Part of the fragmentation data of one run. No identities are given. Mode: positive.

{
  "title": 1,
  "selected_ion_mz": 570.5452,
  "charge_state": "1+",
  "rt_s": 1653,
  "msms": [[120.9869, 43], [123.0548, 52], [135.0290, 98], [137.0482, 66], [149.1377, 71], [151.1578, 40], [207.1902, 50], [225.1559, 478], [254.2538, 221], [271.3339, 85], [272.2665, 1000], [299.2224, 229], [328.3074, 192], [496.5426, 116]]
}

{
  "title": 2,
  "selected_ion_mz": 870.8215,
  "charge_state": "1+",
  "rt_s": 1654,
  "msms": [[419.2791, 417], [441.4976, 512], [559.0045, 363], [569.1246, 407], [586.6000, 304], [741.1245, 378], [741.9604, 320], [795.3431, 326], [810.5093, 834], [824.8955, 375], [825.7285, 306], [835.2087, 402], [851.9424, 758], [852.8275, 1000]]
}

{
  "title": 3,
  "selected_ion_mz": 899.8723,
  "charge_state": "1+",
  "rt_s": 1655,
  "msms": [[287.2126, 148], [577.5760, 604], [578.5331, 1000], [599.4701, 202], [600.5059, 248], [611.4419, 150], [617.3972, 113], [625.5802, 217], [626.5480, 364], [827.7415, 134], [839.9782, 125], [857.6877, 358], [881.7570, 503], [882.7363, 734]]
}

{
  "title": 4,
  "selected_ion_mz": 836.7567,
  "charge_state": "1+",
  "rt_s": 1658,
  "msms": [[225.2211, 11], [523.4718, 24], [524.4750, 56], [525.4783, 38], [545.4541, 21], [546.4573, 49], [547.4609, 32], [570.5478, 43], [571.5499, 129], [572.5533, 98], [592.5280, 45], [593.5319, 129], [594.5352, 99], [836.7595, 1000]]
}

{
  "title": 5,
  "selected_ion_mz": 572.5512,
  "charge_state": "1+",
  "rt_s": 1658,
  "msms": [[123.0314, 84], [135.0190, 124], [225.1364, 516], [226.1497, 388], [254.2741, 225], [255.2611, 240], [272.2476, 888], [273.2665, 1000], [274.2466, 102], [299.1951, 111], [300.2455, 124], [328.3574, 153], [329.3003, 210], [497.4826, 165]]
}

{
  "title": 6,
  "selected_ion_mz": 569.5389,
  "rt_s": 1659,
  "msms": [[120.9864, 48], [123.0323, 63], [135.0107, 108], [137.0222, 61], [149.0440, 66], [158.0919, 40], [207.1121, 54], [225.1246, 497], [254.2390, 265], [272.2584, 1000], [299.1913, 100], [328.2819, 156], [496.4643, 97]]
}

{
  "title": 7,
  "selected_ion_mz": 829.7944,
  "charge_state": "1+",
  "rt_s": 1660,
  "msms": [[523.4365, 218], [524.4058, 363], [570.5323, 505], [571.4666, 1000], [813.6176, 76]]
}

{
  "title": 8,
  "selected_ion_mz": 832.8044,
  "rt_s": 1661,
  "msms": [[523.4551, 73], [524.4357, 256], [525.4290, 439], [526.4169, 290], [570.5006, 114], [571.5244, 553], [572.4984, 1000], [573.4694, 915], [815.5937, 132]]
}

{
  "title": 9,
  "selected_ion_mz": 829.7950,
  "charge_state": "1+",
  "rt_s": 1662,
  "msms": [[95.0851, 68], [109.1007, 41], [225.2208, 111], [272.2958, 72], [523.4707, 456], [570.5462, 1000]]
}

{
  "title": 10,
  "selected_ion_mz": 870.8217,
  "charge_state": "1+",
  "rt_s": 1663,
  "msms": [[533.1548, 118], [571.5829, 127], [685.4319, 122], [810.7836, 181], [811.7794, 183], [812.6224, 108], [821.4396, 168], [828.7872, 136], [834.7666, 218], [837.6094, 118], [851.7255, 234], [852.7458, 1000], [853.7261, 186], [861.9717, 113]]
}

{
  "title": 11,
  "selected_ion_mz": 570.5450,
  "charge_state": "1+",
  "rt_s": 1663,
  "msms": [[123.0706, 63], [135.0177, 117], [137.1238, 63], [149.0960, 65], [225.1714, 457], [226.1955, 96], [254.2721, 246], [255.2742, 80], [272.2910, 1000], [273.3010, 249], [299.2252, 186], [328.3243, 184], [496.4868, 89], [497.5004, 67]]
}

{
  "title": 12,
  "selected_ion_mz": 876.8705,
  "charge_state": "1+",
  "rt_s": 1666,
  "msms": [[95.0852, 51], [121.1011, 42], [135.1168, 45], [225.2212, 51], [254.2857, 43], [272.2963, 147], [570.5471, 1000], [617.6219, 506]]
}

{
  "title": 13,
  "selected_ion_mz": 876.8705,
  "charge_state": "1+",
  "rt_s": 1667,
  "msms": [[569.7498, 65], [570.4590, 1000], [616.7155, 45], [617.5323, 484], [859.6752, 123]]
}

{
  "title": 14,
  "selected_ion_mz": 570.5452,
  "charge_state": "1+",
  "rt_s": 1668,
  "msms": [[123.0342, 45], [135.0185, 109], [149.0252, 80], [151.0443, 43], [225.1387, 416], [253.1309, 44], [254.2410, 273], [271.2636, 58], [272.2357, 1000], [299.2210, 239], [328.2850, 160], [371.2557, 96], [552.5466, 87], [553.3697, 288]]
}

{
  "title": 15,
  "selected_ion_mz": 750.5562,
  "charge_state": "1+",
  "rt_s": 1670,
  "msms": [[364.2982, 413], [618.2602, 146], [662.6615, 164], [663.5043, 191], [690.5298, 218], [691.5270, 144], [692.3974, 117], [706.4203, 160], [714.7086, 169], [715.6547, 205], [731.9453, 275], [732.6190, 1000], [733.6384, 413], [740.7737, 177]]
}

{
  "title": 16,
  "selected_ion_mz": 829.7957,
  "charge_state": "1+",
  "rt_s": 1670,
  "msms": [[95.0853, 71], [109.1009, 44], [225.2211, 106], [272.2964, 77], [523.4714, 447], [570.5470, 1000]]
}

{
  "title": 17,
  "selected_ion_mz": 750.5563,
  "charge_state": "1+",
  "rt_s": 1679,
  "msms": [[361.2588, 162], [364.2366, 167], [387.2775, 143], [390.2579, 1000], [602.7372, 120], [662.6276, 136], [663.4971, 163], [690.5676, 280], [692.4982, 179], [714.6837, 150], [715.7020, 210], [731.8307, 278], [732.6558, 951], [733.6375, 248]]
}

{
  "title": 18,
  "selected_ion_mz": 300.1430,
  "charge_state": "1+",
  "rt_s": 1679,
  "msms": [[108.9852, 94], [112.0261, 73], [114.1372, 142], [138.9919, 81], [175.0952, 86], [189.1944, 96], [227.2616, 234], [240.1158, 766], [244.2017, 78], [245.0392, 99], [254.2290, 351], [258.2599, 162], [282.1816, 1000], [283.1041, 760]]
}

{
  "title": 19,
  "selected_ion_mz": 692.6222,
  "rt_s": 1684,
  "msms": [[369.4089, 227], [370.3354, 437], [371.4009, 326], [505.4242, 75], [562.2538, 73], [605.3730, 76], [618.4421, 82], [632.3896, 106], [634.5478, 118], [646.3815, 80], [656.6218, 185], [657.5114, 192], [674.5114, 1000], [675.5276, 679]]
}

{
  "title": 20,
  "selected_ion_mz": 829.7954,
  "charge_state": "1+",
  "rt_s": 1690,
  "msms": [[95.0852, 67], [109.1010, 47], [225.2210, 108], [272.2963, 76], [523.4711, 448], [570.5468, 1000]]
}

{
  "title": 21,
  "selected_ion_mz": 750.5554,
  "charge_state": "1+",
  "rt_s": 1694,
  "msms": [[390.3275, 112], [417.4939, 102], [656.4427, 101], [663.4924, 151], [676.5198, 112], [678.5557, 675], [687.6797, 125], [690.6468, 100], [692.4498, 330], [714.4588, 173], [715.6446, 127], [732.4902, 1000], [733.5372, 274], [741.8304, 92]]
}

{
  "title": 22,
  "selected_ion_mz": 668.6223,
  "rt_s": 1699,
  "msms": [[283.2585, 72], [311.2357, 100], [369.3608, 436], [370.2758, 1000], [371.2770, 782], [476.2620, 74], [608.4952, 65], [637.4341, 54], [650.6395, 214], [651.5425, 184], [659.9338, 58]]
}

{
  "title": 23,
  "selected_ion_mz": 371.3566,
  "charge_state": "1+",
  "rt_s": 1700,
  "msms": [[162.1154, 570], [190.1687, 551], [204.1937, 417], [216.2550, 484], [234.2578, 546], [244.2290, 1000], [245.1862, 660], [258.2667, 490], [259.2600, 561], [260.2878, 590], [274.2456, 445], [275.2775, 411], [288.3137, 543], [289.3230, 572]]
}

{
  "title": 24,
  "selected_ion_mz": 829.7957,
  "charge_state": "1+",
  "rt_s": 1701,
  "msms": [[95.0851, 62], [109.1008, 45], [225.2209, 100], [272.2963, 74], [523.4708, 466], [570.5464, 1000]]
}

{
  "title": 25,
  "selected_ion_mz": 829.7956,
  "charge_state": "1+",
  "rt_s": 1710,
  "msms": [[95.0852, 59], [109.1009, 46], [225.2210, 100], [272.2961, 76], [523.4709, 445], [570.5465, 1000]]
}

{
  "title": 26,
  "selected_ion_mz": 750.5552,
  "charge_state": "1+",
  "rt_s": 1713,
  "msms": [[381.2368, 89], [462.4570, 110], [563.3904, 95], [663.4684, 182], [665.0559, 105], [665.8680, 75], [689.8431, 96], [690.5652, 222], [692.3744, 190], [715.5695, 113], [731.8953, 183], [732.6875, 438], [733.4526, 145], [750.5628, 1000]]
}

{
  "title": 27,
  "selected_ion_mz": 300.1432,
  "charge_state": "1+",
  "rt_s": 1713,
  "msms": [[114.0808, 260], [144.0829, 172], [150.9320, 187], [159.0856, 167], [173.1003, 183], [186.0376, 242], [188.1550, 140], [229.0486, 204], [240.0901, 338], [243.2845, 159], [245.1250, 221], [254.1636, 503], [272.1291, 213], [283.1474, 1000]]
}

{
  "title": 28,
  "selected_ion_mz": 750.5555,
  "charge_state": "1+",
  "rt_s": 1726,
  "msms": [[312.1214, 133], [475.3312, 136], [618.5506, 117], [663.7334, 155], [665.2018, 198], [669.6135, 107], [687.7545, 166], [690.5337, 377], [692.3592, 306], [714.6591, 185], [715.6398, 106], [731.5973, 112], [732.5076, 1000], [733.4219, 264]]
}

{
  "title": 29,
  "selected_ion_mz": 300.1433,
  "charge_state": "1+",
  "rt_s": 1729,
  "msms": [[108.0885, 160], [136.9600, 249], [162.0981, 198], [168.1568, 368], [169.0547, 388], [186.1304, 226], [196.0915, 166], [241.0253, 270], [242.0424, 166], [255.2480, 147], [265.1321, 203], [282.1624, 1000], [283.1676, 439], [284.1323, 222]]
}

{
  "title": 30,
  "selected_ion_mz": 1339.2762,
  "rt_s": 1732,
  "msms": [[392.0189, 375], [680.6916, 326], [681.5880, 1000], [1087.5994, 309], [1092.8807, 209], [1176.9972, 235], [1183.4988, 240], [1208.1599, 394], [1279.1311, 387], [1284.0424, 263], [1297.0518, 214], [1310.0229, 961], [1321.1786, 865], [1321.9012, 670]]
}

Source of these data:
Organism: Homo sapiens
Acquired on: LTQ Velos ETD
Run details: material: cerebrospinal fluid; method: lipidomics LC-MS/MS positive mode; clinical group: undiagnosed disease patient or family member
Dataset: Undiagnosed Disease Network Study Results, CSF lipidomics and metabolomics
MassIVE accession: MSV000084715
